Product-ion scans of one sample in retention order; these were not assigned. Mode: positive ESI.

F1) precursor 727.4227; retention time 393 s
strong (>30%): 727.425
medium (5-30%): 133.085 247.202
weak (<5%): 451.226 495.252 661.373 724.414

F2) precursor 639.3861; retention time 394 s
strong (>30%): 133.083 166.089 636.366

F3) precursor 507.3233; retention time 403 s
strong (>30%): 507.324
medium (5-30%): 367.319 449.193

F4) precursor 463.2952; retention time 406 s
strong (>30%): 294.312
medium (5-30%): 155.008 295.315 312.324 392.289 463.296
weak (<5%): 98.984 313.325 448.318

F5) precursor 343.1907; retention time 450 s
strong (>30%): 343.191
medium (5-30%): 211.059
weak (<5%): 105.003 165.020 183.029 201.038 223.061 263.093 321.225 337.200

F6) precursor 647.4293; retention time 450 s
strong (>30%): 343.191
medium (5-30%): 344.194 361.201 362.206 367.199 645.411

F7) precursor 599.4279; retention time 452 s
strong (>30%): 319.191 337.200
medium (5-30%): 320.196 338.203 355.209
weak (<5%): 356.220

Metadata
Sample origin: Homo sapiens
Instrument: impact
Clinical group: inflammatory bowel disease
Material: intestinal biopsy
Tags: IBD, Biopsy, GNPS, metabolomics
